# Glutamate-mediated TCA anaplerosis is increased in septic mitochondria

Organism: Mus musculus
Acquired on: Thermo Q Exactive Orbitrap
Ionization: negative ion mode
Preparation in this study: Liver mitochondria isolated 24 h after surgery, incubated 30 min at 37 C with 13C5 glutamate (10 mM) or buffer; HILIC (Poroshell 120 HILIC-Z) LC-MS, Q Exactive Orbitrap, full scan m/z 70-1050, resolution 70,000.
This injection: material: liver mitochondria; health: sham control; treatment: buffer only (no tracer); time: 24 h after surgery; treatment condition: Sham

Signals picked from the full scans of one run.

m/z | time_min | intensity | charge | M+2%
213.079 | 13.59 | 5.2e5 | - | -
127.015 | 13.61 | 9.1e5 | - | -
401.108 | 13.61 | 4.0e5 | 1 | -
380.126 | 13.62 | 3.3e5 | - | -
112.986 | 13.62 | 1.1e6 | - | -
75.009 | 13.62 | 1.1e6 | - | -
380.151 | 13.62 | 1.9e5 | - | -
96.960 | 13.63 | 1.2e6 | - | -
804.244 | 13.63 | 3.7e5 | - | -
379.120 | 13.65 | 1.3e6 | 1 | -
380.153 | 13.65 | 3.9e5 | - | -
379.124 | 13.66 | 3.5e6 | 1 | -
146.025 | 13.66 | 4.5e5 | - | -
305.070 | 13.66 | 2.6e5 | 2 | -
611.146 | 13.67 | 1.6e6 | 1 | 9
261.074 | 13.67 | 4.0e5 | - | -
781.260 | 13.68 | 2.0e6 | 1 | 10
159.103 | 13.68 | 1.2e6 | - | -
122.025 | 13.68 | 1.0e6 | - | -
114.056 | 13.68 | 3.3e5 | - | -
119.035 | 13.68 | 2.5e5 | - | -
335.147 | 13.69 | 2.4e6 | 1 | -
96.960 | 13.69 | 1.3e6 | - | -
127.015 | 13.69 | 1.1e6 | - | -
94.786 | 13.69 | 1.0e6 | - | -
231.136 | 13.69 | 9.1e5 | 1 | -
289.141 | 13.69 | 5.8e5 | - | -
245.151 | 13.69 | 4.8e5 | - | -
275.126 | 13.70 | 1.2e6 | - | -
291.157 | 13.70 | 9.2e5 | 1 | -
167.070 | 13.70 | 4.3e5 | - | -
246.099 | 13.70 | 3.1e5 | - | -
202.109 | 13.70 | 2.8e5 | - | -
94.911 | 13.71 | 1.9e5 | - | -
759.278 | 13.72 | 1.4e6 | 1 | 10
361.126 | 13.72 | 7.7e5 | 1 | -
477.105 | 13.73 | 7.1e5 | - | -
379.157 | 13.74 | 7.2e5 | 1 | -
277.141 | 13.74 | 2.2e5 | - | -
145.075 | 13.74 | 2.0e5 | - | -
313.139 | 13.75 | 3.0e5 | - | -
202.072 | 13.75 | 2.1e5 | - | -
321.131 | 13.76 | 1.0e6 | - | -
247.058 | 13.76 | 2.2e5 | - | -
156.103 | 13.78 | 6.1e5 | - | -
141.017 | 13.79 | 4.9e6 | - | -
243.063 | 13.79 | 2.3e5 | - | -
89.025 | 13.80 | 1.1e6 | - | -
275.089 | 13.80 | 4.3e5 | 1 | -
357.128 | 13.80 | 2.5e5 | 1 | -
499.087 | 13.81 | 3.9e5 | - | -
338.067 | 13.82 | 2.2e5 | - | -
189.566 | 13.83 | 9.5e5 | - | -
114.056 | 13.83 | 2.9e5 | - | -
380.154 | 13.83 | 2.4e5 | - | -
423.101 | 13.85 | 3.9e6 | 1 | 3
87.009 | 13.85 | 5.3e5 | - | -
825.223 | 13.85 | 4.2e5 | 1 | 11
119.035 | 13.85 | 2.6e5 | - | -
445.083 | 13.86 | 5.8e5 | 1 | -
119.035 | 13.88 | 2.8e5 | - | -
214.182 | 13.91 | 2.7e6 | - | -
143.072 | 13.91 | 2.8e5 | - | -
112.986 | 13.92 | 1.5e6 | - | -
117.056 | 13.92 | 6.5e5 | - | -
135.012 | 13.92 | 6.1e5 | - | -
164.889 | 13.92 | 2.7e5 | - | -
127.040 | 13.92 | 2.6e5 | - | -
122.025 | 13.93 | 1.3e6 | - | -
127.015 | 13.93 | 1.1e6 | - | -
158.119 | 13.93 | 6.8e5 | - | -
161.890 | 13.93 | 2.1e5 | - | -
119.035 | 13.94 | 2.8e5 | - | -
423.163 | 13.95 | 3.1e5 | - | -
162.889 | 13.95 | 1.9e5 | - | -
380.135 | 13.96 | 4.3e5 | - | -
379.127 | 14.00 | 3.1e5 | - | -
819.206 | 14.00 | 2.5e5 | - | -
217.004 | 14.01 | 1.4e6 | - | -
521.069 | 14.01 | 3.1e5 | 1 | -
189.009 | 14.01 | 2.2e5 | - | -
841.187 | 14.01 | 2.0e5 | - | -
439.066 | 14.02 | 1.4e6 | 1 | -
421.077 | 14.02 | 2.2e5 | 1 | -
140.108 | 14.03 | 4.1e5 | - | -
228.198 | 14.06 | 1.1e6 | - | -
190.055 | 14.06 | 6.0e5 | 1 | -
96.960 | 14.07 | 3.3e6 | - | -
214.182 | 14.07 | 2.7e6 | - | -
629.136 | 14.07 | 2.1e6 | 1 | 5
145.087 | 14.07 | 1.6e6 | 1 | -
131.035 | 14.07 | 6.0e5 | - | -
299.007 | 14.07 | 1.9e5 | - | -
651.118 | 14.08 | 2.5e5 | 1 | -
432.060 | 14.11 | 5.0e5 | 1 | -
139.007 | 14.12 | 3.2e5 | - | -
133.015 | 14.13 | 3.0e6 | - | -
227.091 | 14.15 | 2.1e5 | - | -
433.057 | 14.16 | 1.2e6 | 1 | -
263.013 | 14.16 | 2.6e5 | - | -
169.049 | 14.17 | 5.8e5 | 1 | -
133.015 | 14.19 | 3.8e6 | 1 | -
455.039 | 14.19 | 2.0e5 | - | -
214.182 | 14.21 | 2.6e6 | - | -
115.004 | 14.21 | 3.3e5 | - | -
580.048 | 14.21 | 2.8e5 | 1 | -
94.981 | 14.21 | 2.7e5 | - | -
96.960 | 14.22 | 3.9e6 | - | -
558.067 | 14.22 | 1.0e6 | 1 | -
127.002 | 14.22 | 8.8e5 | - | -
119.035 | 14.24 | 2.8e5 | - | -
214.182 | 14.25 | 2.8e6 | - | -
223.021 | 14.25 | 1.5e6 | - | -
101.025 | 14.25 | 1.1e6 | - | -
181.010 | 14.25 | 5.1e5 | - | -
99.007 | 14.25 | 3.8e5 | - | -
161.046 | 14.25 | 3.5e5 | - | -
163.004 | 14.25 | 2.1e5 | - | -
185.044 | 14.26 | 8.8e5 | - | -
305.024 | 14.26 | 5.0e5 | 1 | -
129.020 | 14.30 | 5.0e5 | - | -
147.030 | 14.31 | 1.0e6 | - | -
246.982 | 14.31 | 3.0e5 | - | -
96.960 | 14.32 | 4.4e6 | - | -
279.100 | 14.32 | 8.4e5 | 1 | -
119.035 | 14.34 | 2.7e5 | - | -
75.009 | 14.41 | 1.2e6 | - | -
341.110 | 14.41 | 3.6e5 | - | -
139.007 | 14.41 | 3.5e5 | - | -
161.082 | 14.41 | 3.3e5 | - | -
119.035 | 14.41 | 2.7e5 | - | -
604.072 | 14.47 | 9.9e5 | 1 | -
188.057 | 14.48 | 2.9e6 | - | -
706.979 | 14.49 | 2.5e5 | 1 | -
587.031 | 14.50 | 3.4e6 | 1 | 4
607.545 | 14.50 | 6.2e5 | 2 | -
684.998 | 14.50 | 3.9e5 | 1 | -
587.533 | 14.50 | 2.8e5 | - | -
618.536 | 14.50 | 2.7e5 | 1 | -
609.013 | 14.50 | 2.6e5 | - | -
598.023 | 14.51 | 3.4e5 | 1 | -
119.035 | 14.51 | 2.7e5 | - | -
261.074 | 14.51 | 2.0e5 | - | -
128.036 | 14.52 | 1.7e6 | - | -
108.997 | 14.53 | 2.0e5 | - | -
170.046 | 14.54 | 5.6e5 | - | -
293.115 | 14.55 | 3.1e5 | - | -
210.039 | 14.56 | 2.9e6 | - | -
346.057 | 14.57 | 8.5e5 | 1 | -
351.058 | 14.57 | 5.2e5 | 1 | -
146.046 | 14.57 | 2.3e5 | - | -
292.043 | 14.57 | 6.7e5 | 1 | -
389.188 | 14.57 | 2.1e5 | - | -
210.039 | 14.58 | 3.3e6 | 1 | 1
128.036 | 14.58 | 3.0e6 | 1 | -
144.067 | 14.58 | 1.9e6 | 1 | -
293.152 | 14.58 | 1.5e6 | 1 | -
170.046 | 14.58 | 8.0e5 | 1 | -
102.056 | 14.58 | 6.1e5 | - | -
270.061 | 14.58 | 4.2e5 | 1 | -
119.035 | 14.58 | 2.7e5 | - | -
100.077 | 14.59 | 2.3e5 | - | -
628.058 | 14.60 | 2.5e6 | 1 | 4
704.042 | 14.60 | 2.4e5 | 1 | -
639.049 | 14.60 | 2.2e5 | - | -
628.559 | 14.60 | 2.1e5 | - | -
650.039 | 14.60 | 2.1e5 | - | -
726.023 | 14.63 | 4.8e5 | 1 | -
748.005 | 14.63 | 2.7e5 | 1 | -
167.033 | 14.64 | 3.7e5 | - | -
145.051 | 14.65 | 7.8e5 | 1 | -
145.015 | 14.67 | 1.3e6 | - | -
535.039 | 14.67 | 7.4e5 | 1 | 4
152.987 | 14.67 | 1.9e5 | - | -
558.067 | 14.69 | 3.1e5 | 1 | -
119.035 | 14.70 | 3.1e5 | - | -
166.997 | 14.71 | 5.8e5 | - | -
214.182 | 14.74 | 2.7e6 | - | -
145.015 | 14.77 | 3.0e6 | 1 | -
166.997 | 14.77 | 7.6e5 | - | -
101.025 | 14.78 | 1.9e6 | 1 | -
99.009 | 14.79 | 3.5e5 | - | -
249.000 | 14.79 | 3.1e5 | - | -
119.035 | 14.79 | 2.9e5 | - | -
214.182 | 14.82 | 2.7e6 | - | -
293.115 | 14.82 | 1.1e6 | 1 | -
143.035 | 14.90 | 4.3e5 | - | -
186.114 | 14.90 | 3.7e5 | 1 | -
119.035 | 14.90 | 3.4e5 | - | -
119.035 | 14.95 | 2.7e5 | - | -
261.129 | 15.02 | 1.0e6 | 1 | 5
214.182 | 15.05 | 2.8e6 | - | -
588.077 | 15.05 | 9.1e5 | 1 | 4
610.059 | 15.05 | 2.0e5 | 1 | -
119.035 | 15.07 | 2.4e5 | - | -
214.182 | 15.10 | 3.0e6 | - | -
94.030 | 15.10 | 1.3e6 | - | -
146.025 | 15.10 | 6.9e5 | - | -
147.020 | 15.10 | 4.3e5 | 1 | -
119.025 | 15.10 | 1.9e5 | - | -
